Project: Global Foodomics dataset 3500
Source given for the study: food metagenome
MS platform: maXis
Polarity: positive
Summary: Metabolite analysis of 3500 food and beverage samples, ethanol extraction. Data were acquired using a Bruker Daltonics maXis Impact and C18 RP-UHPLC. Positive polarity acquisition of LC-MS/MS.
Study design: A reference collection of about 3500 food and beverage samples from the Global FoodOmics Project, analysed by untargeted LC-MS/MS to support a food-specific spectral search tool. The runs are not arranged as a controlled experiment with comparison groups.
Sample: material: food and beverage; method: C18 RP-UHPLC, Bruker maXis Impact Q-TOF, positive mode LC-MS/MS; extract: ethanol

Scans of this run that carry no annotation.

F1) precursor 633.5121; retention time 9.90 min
633.5150, 999
631.4207, 25
489.4003, 33
468.4153, 19
467.4157, 51
461.3641, 20
440.3843, 30
439.3826, 75
434.3355, 30
433.3340, 112
433.2916, 19
413.3597, 20
412.3545, 66
411.3554, 147
406.3088, 23
405.3075, 38
384.3267, 25
383.3189, 64
183.1750, 49
177.0571, 32
155.1438, 28
127.1154, 19
95.0873, 14

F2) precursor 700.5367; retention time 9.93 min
698.4620, 26
563.5036, 25
560.5195, 23
559.5156, 58
364.2671, 77
339.2890, 28
338.2810, 133
337.2774, 532
311.2628, 42
279.2698, 62
266.2859, 34
185.0794, 39
184.0754, 999
125.0004, 21

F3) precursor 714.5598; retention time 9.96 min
711.4357, 32
697.5520, 28
696.5483, 91
577.5185, 40
576.5143, 198
575.5105, 581
571.4771, 31
570.4603, 21
535.4939, 68
534.4966, 177
518.4957, 77
517.4850, 140
516.4842, 260
505.4844, 39
504.4825, 82
313.2809, 26
304.2599, 35
281.2676, 25
280.2656, 131
272.2615, 72
263.2587, 209
262.2553, 999
250.2557, 172
245.2322, 37
239.2425, 27
234.2254, 29
233.2272, 44
184.0752, 160
161.1368, 21
135.1170, 21
123.1175, 21
95.0865, 37

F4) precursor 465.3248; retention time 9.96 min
465.3238, 999
463.3114, 412
355.2881, 341
327.2528, 486
265.1552, 261
243.1626, 341
183.1786, 258

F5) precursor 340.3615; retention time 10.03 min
340.3617, 999
338.3458, 54
264.2755, 8
184.0736, 22
88.0772, 152

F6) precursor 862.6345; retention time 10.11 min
845.6311, 77
844.6262, 150
682.5690, 27
600.5150, 25
599.5074, 55
561.5306, 30
522.5210, 67
521.5183, 279
520.5140, 840
504.5160, 37
503.5063, 58
502.5043, 176
491.5003, 22
490.5034, 45
283.2860, 31
282.2830, 169
265.2745, 212
264.2715, 999
253.2772, 20
252.2716, 83
236.2388, 40
184.0755, 47

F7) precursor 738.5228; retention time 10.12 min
735.5868, 28
735.4901, 21
602.5309, 106
601.5268, 455
600.5032, 26
599.5010, 209
598.4990, 490
597.4947, 999
361.2789, 79
337.2754, 52
335.2601, 29
313.2777, 42
306.2819, 72
304.2635, 43
263.2376, 37
261.2243, 67
185.0784, 32
184.0746, 659
175.1503, 26
161.1332, 24
149.1386, 26
137.1339, 24
135.1172, 37
133.1039, 20
132.1025, 24
128.0716, 36
126.0556, 28
125.0000, 22
123.0588, 53
121.1014, 56
119.0885, 20
109.1007, 29
107.0877, 25
95.0877, 36

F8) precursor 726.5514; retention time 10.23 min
590.5292, 33
589.5258, 141
586.5320, 47
585.5290, 115
478.3337, 22
464.3160, 20
391.2830, 36
390.2811, 127
361.2742, 47
339.2906, 41
338.2804, 214
337.2773, 999
306.2831, 37
305.2870, 41
292.3046, 30
287.2795, 26
263.2401, 34
184.0753, 888
149.1343, 26
147.1200, 23
135.1200, 26
123.1178, 24
121.1021, 25
119.0883, 20
109.1019, 39
95.0864, 42

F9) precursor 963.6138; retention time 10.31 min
963.6135, 999
684.3868, 32
683.3646, 52
633.5086, 31
620.5942, 28
338.2774, 28
337.2769, 43

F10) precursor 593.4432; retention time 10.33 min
593.4461, 999
591.4297, 280
505.3879, 15
504.3725, 16
503.3748, 31
477.3606, 12
450.3360, 32
449.3286, 87
447.3121, 12
428.3427, 15
427.3470, 71
421.2976, 10
419.2814, 18
406.3024, 12
405.3023, 48
399.3158, 12
394.2541, 12
393.2648, 60
385.3264, 13
384.3222, 24
383.3192, 91
371.2851, 48
321.2422, 25
310.3254, 10
299.2234, 15
294.2108, 15
293.2118, 36
271.1931, 14
227.1662, 11
211.1314, 70
183.1740, 15
153.1287, 14
135.1190, 23
127.1145, 28
123.0549, 17
109.1025, 10

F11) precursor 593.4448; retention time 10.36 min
593.4438, 999
591.4283, 211
591.3401, 13
504.3727, 17
503.3774, 28
450.3326, 32
449.3289, 133
428.3443, 18
427.3457, 88
421.2936, 10
419.2813, 18
405.3014, 49
394.2720, 18
393.2672, 89
385.3235, 9
384.3199, 29
383.3212, 96
372.2917, 12
371.2811, 44
321.2461, 23
299.2249, 10
293.2095, 36
271.1888, 12
212.1355, 11
211.1297, 54
184.0739, 8
183.1766, 35
154.1319, 9
153.1274, 28
135.1190, 14
127.1120, 40
123.0568, 19
109.1040, 9
71.0880, 9

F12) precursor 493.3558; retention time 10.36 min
493.3547, 999
383.3144, 85
357.3048, 59
356.2881, 62
355.2834, 190
299.2285, 157
293.1784, 78
271.1938, 193
270.3188, 67
155.1478, 120

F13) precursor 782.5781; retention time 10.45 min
782.5765, 126
780.5609, 184
722.4904, 55
721.4857, 117
598.4951, 51
597.4921, 112
576.5131, 22
575.5099, 51
185.0786, 54
184.0754, 999
146.9834, 137

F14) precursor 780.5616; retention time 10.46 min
780.5604, 257
722.4906, 77
721.4861, 196
598.4968, 74
597.4926, 163
576.5121, 33
575.5130, 91
185.0794, 53
184.0756, 999
146.9835, 247
86.0981, 22

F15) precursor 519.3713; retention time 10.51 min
519.3715, 999
517.3759, 203
431.3143, 121
409.3374, 258
381.3083, 144
184.0813, 124

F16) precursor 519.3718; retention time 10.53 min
519.3708, 999
517.3923, 36
517.2999, 32
432.3258, 48
431.3179, 146
411.3513, 35
410.3409, 104
409.3300, 262
270.3202, 32
237.1140, 88
215.1306, 304
184.0744, 49

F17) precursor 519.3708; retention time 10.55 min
519.3704, 999
517.3746, 111
431.3196, 198
411.3429, 47
410.3385, 93
409.3376, 411
270.3166, 79
265.2574, 50
237.1115, 130
215.1299, 261
184.0746, 45
71.0514, 75

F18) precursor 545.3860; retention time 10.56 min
545.3881, 999
458.3304, 31
457.3425, 47
436.3573, 88
435.3493, 141
429.3059, 42
408.3226, 41
407.3235, 79
303.2338, 37
265.1443, 56
243.1620, 160

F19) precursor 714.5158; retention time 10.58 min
712.4771, 30
711.4752, 49
711.4228, 33
577.5240, 111
576.5126, 37
575.5083, 118
574.4962, 461
573.4932, 999
573.3696, 24
338.2784, 44
337.2799, 61
311.2569, 38
307.2907, 25
306.2851, 29
280.2663, 22
263.2389, 90
237.2245, 46
184.0751, 189
163.1498, 25
137.1367, 52
135.1168, 44
123.1195, 57
109.1015, 33
95.0883, 22
83.0882, 32

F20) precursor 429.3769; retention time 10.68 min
429.3745, 151
345.2839, 22
303.2328, 29
289.2211, 27
247.1723, 39
233.1564, 70
220.1454, 32
219.1403, 72
207.1040, 35
205.1251, 175
204.1178, 26
203.1474, 28
203.1074, 36
193.1237, 27
193.0848, 35
191.1086, 203
189.1308, 30
187.1142, 30
179.1074, 50
177.1285, 32
177.0923, 179
175.1136, 48
173.1340, 24
167.0712, 102
166.0961, 91
165.0925, 999
163.1134, 185
159.1169, 22
151.0756, 43
149.0986, 128
149.0727, 23
139.0744, 33
137.0964, 34
137.0621, 34
135.1186, 31
135.0827, 33

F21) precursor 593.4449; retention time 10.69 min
593.4453, 999
591.4285, 152
591.0773, 30
590.7391, 44
590.4031, 72
590.0703, 57
578.5850, 10
465.3902, 9
463.3687, 10
462.3653, 36
461.3632, 81
441.3912, 15
440.3854, 50
439.3814, 144
439.3414, 13
419.2856, 16
411.3466, 16
395.2728, 16
394.2679, 67
393.2650, 214
335.1812, 11
258.2181, 75
257.2138, 264
183.1743, 45
181.0841, 29
155.1474, 11
155.0700, 68
109.1027, 27

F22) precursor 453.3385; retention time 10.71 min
453.3378, 109
205.0479, 56
188.0429, 119
187.0380, 999

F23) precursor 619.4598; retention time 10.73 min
619.4616, 999
617.4477, 87
558.0233, 126
540.0096, 319
533.4257, 63
532.4199, 45
531.4067, 97
509.4246, 46
505.3900, 32
503.3716, 29
477.9957, 97
477.3617, 32
476.0020, 65
455.9922, 67
449.3246, 26
447.3124, 70
447.2833, 32
437.3690, 57
421.2982, 52
415.9723, 42
413.9810, 42
409.3344, 42
383.3220, 64
382.3045, 39
381.3031, 63
355.2889, 27
331.9562, 27
327.2568, 91
323.2574, 30
322.2444, 27
321.2414, 190
300.2245, 66
299.2249, 108
295.2275, 30
293.2119, 45
155.1427, 33

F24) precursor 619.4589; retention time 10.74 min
619.4612, 999
617.4485, 116
558.0187, 159
540.0118, 375
533.4214, 43
532.4141, 34
531.4102, 78
509.4243, 29
505.3816, 27
493.4267, 42
477.9948, 133
475.9952, 66
455.9940, 77
449.3266, 44
447.3115, 53
437.3674, 25
421.2959, 37
419.2777, 47
415.9749, 42
413.9798, 66
411.3470, 48
409.3327, 28
393.9707, 78
383.3152, 46
381.2964, 29
355.2913, 27
331.9509, 30
328.2606, 34
327.2546, 56
321.2430, 170
311.9508, 31
299.2249, 110
293.2094, 118
183.1771, 24
155.1416, 46
127.1134, 53

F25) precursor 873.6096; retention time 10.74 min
873.6114, 999
871.6345, 15
871.1264, 16
853.5934, 11
796.5587, 15
795.5565, 25
794.5409, 20
737.5073, 32
679.4658, 47
622.4324, 11
621.4252, 47
576.5149, 37
575.5079, 206
575.3734, 12
563.3833, 34
506.3424, 13
505.3402, 33
503.3241, 12
448.3038, 12
447.2975, 39
389.2552, 40
331.2092, 12
313.2034, 14
305.9814, 17
284.0029, 19
273.1895, 15
234.1748, 14
215.1505, 27
188.0947, 25
186.1233, 33
184.0748, 35
175.1343, 25
157.1248, 14
157.1044, 30
117.0914, 32
115.0763, 12

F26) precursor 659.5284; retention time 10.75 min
659.5294, 999
657.5032, 121
656.5237, 35
656.4777, 55
549.4887, 88
478.3352, 41
437.3647, 34
381.3061, 40
377.2703, 77
356.2942, 49
355.2876, 92
264.2697, 42
184.0742, 42

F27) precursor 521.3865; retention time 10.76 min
521.3837, 999
406.3007, 24
405.3014, 57
384.3228, 50
383.3185, 139
378.2698, 53
377.2689, 58
356.2916, 70
355.2872, 394
349.2363, 50
328.2667, 23
327.2585, 173
321.2061, 40
299.2252, 81
270.3211, 38
184.0722, 38
155.1460, 90
127.1109, 117
99.0809, 42
85.1023, 39

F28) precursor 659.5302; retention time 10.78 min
659.5299, 999
657.5068, 199
657.4404, 62
656.6708, 46
656.4939, 56
571.4758, 54
550.4947, 49
549.4973, 87
521.3970, 60
478.3360, 50
411.3467, 44
409.3340, 77
383.3206, 45
355.2899, 76

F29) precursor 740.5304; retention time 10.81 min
740.5219, 80
738.5071, 30
737.5114, 40
697.4803, 51
604.5516, 20
603.5372, 31
601.5186, 117
600.5131, 397
599.5083, 999
578.5307, 34
577.5265, 47
337.2779, 51
307.2794, 21
306.2843, 40
263.2388, 111
184.0750, 71
164.0090, 113
137.1354, 27
123.1174, 28
120.9639, 42

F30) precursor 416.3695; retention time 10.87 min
416.3705, 214
205.1222, 40
192.1119, 34
191.1088, 207
177.0906, 70
164.0850, 27
163.0780, 22
152.0795, 132
151.0761, 999
150.0685, 175
123.0813, 29

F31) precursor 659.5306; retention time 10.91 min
659.5281, 999
657.5178, 57
657.4882, 43
572.4830, 31
571.4761, 73
550.4998, 35
549.4917, 101
431.3192, 45
411.3445, 18
410.3388, 18
409.3401, 36
383.3171, 18
381.3028, 28
377.2673, 46
356.2937, 22
355.2875, 87
287.2077, 19
259.1714, 29
211.2135, 17
132.1027, 73

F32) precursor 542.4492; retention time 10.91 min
459.3471, 124
438.3716, 206
437.3677, 791
431.3166, 108
410.3422, 143
409.3337, 920
355.2887, 46
297.2100, 82
265.2560, 193
265.1460, 155
247.2478, 68
244.1660, 200
243.1612, 999
184.0712, 47
135.1179, 104
99.0824, 180

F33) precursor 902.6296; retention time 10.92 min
902.6310, 999
900.6438, 15
900.5667, 13
900.1575, 17
854.6050, 15
853.5938, 16
851.5787, 17
797.5499, 13
796.5641, 20
795.5465, 48
737.5124, 24
680.4659, 19
679.4747, 37
622.4218, 23
621.4162, 35
602.5329, 41
601.5209, 130
563.3873, 36
561.3710, 12
506.3445, 16
505.3390, 25
448.2987, 14
447.2973, 34
389.2548, 36
326.0660, 21
304.0797, 13
274.1927, 14
273.1903, 22
233.1809, 14
215.1468, 17
186.1263, 18
175.1320, 26
117.0921, 32

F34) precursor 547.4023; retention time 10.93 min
547.4019, 999
545.4127, 15
465.3995, 10
460.3501, 23
459.3509, 77
438.3653, 36
437.3665, 172
431.3162, 40
410.3362, 24
409.3372, 72
356.2952, 14
355.2862, 36
319.1924, 22
297.2070, 28
266.1435, 11
265.2546, 27
265.1430, 64
244.1667, 37
243.1600, 150
243.1176, 10
211.2092, 11
135.1189, 28
109.1031, 18
99.0814, 25
95.0873, 29

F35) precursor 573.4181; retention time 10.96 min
573.4188, 999
486.3662, 47
485.3681, 97
463.3805, 123
435.3507, 26
429.3000, 47
408.3210, 30
407.3210, 97
293.1761, 68
271.1945, 129
245.2274, 30
127.1119, 65

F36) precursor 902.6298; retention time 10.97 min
902.6308, 999
900.6602, 19
900.5508, 12
900.1539, 15
854.5980, 15
853.5871, 16
796.5648, 11
795.5546, 24
738.5173, 14
737.5073, 36
680.4763, 20
679.4697, 43
622.4313, 18
621.4233, 48
602.5284, 22
601.5257, 52
575.5190, 9
564.3803, 9
563.3808, 41
506.3272, 10
505.3355, 43
447.2928, 26
390.2492, 10
389.2545, 24
331.2131, 12
326.0641, 18
291.2256, 9
273.1789, 10
244.1647, 13
233.1781, 27
188.0980, 10
186.1259, 38
175.1349, 32
157.1060, 25
117.0920, 42
99.0813, 17

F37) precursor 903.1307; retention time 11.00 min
903.1333, 999
901.6010, 29
900.6347, 8
900.5625, 20
854.5984, 15
853.5891, 20
820.5675, 10
795.5569, 20
738.5111, 20
737.5122, 28
680.4683, 25
679.4674, 47
622.4286, 15
621.4197, 20
602.5288, 24
601.5275, 69
564.3812, 14
563.3812, 30
505.3407, 18
448.2915, 10
447.2940, 34
389.2564, 24
326.0622, 21
304.0810, 8
244.1667, 10
233.1817, 10
220.0370, 9
215.1454, 8
186.1247, 16
175.1318, 18
157.1217, 23
117.0900, 16
99.0819, 26

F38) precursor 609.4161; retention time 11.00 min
609.4160, 999
607.5330, 27
607.4837, 40
607.4141, 27
606.4904, 54
606.3795, 29
563.3835, 49
505.3394, 29
447.2943, 38
438.2979, 28
313.2723, 58
282.2841, 53
264.2713, 59
236.2401, 68

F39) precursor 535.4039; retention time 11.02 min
535.4014, 999
533.4207, 152
533.2879, 73
425.3676, 113
419.3122, 51
411.3538, 53
398.3382, 78
397.3375, 166
365.1070, 49
341.2787, 56
285.2107, 104
282.2820, 131
271.1922, 66
262.2544, 45
243.1585, 52

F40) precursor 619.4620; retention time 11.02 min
619.4600, 999
558.0192, 95
540.0117, 267
503.3755, 32
487.3818, 43
477.9940, 128
476.3459, 29
475.9967, 38
475.3416, 56
465.3970, 27
461.3666, 76
440.3889, 73
439.3831, 265
422.3015, 31
421.2947, 244
419.2770, 39
415.9809, 51
413.9799, 37
393.9770, 38
383.3168, 71
382.3106, 39
381.3030, 69
355.2921, 67
351.9597, 36
331.9518, 27
327.2537, 27
311.2233, 36
293.2119, 27
265.1802, 49
258.2186, 27
257.2159, 195
237.1503, 95
209.1185, 40
183.1789, 77
183.1034, 63
125.0987, 30
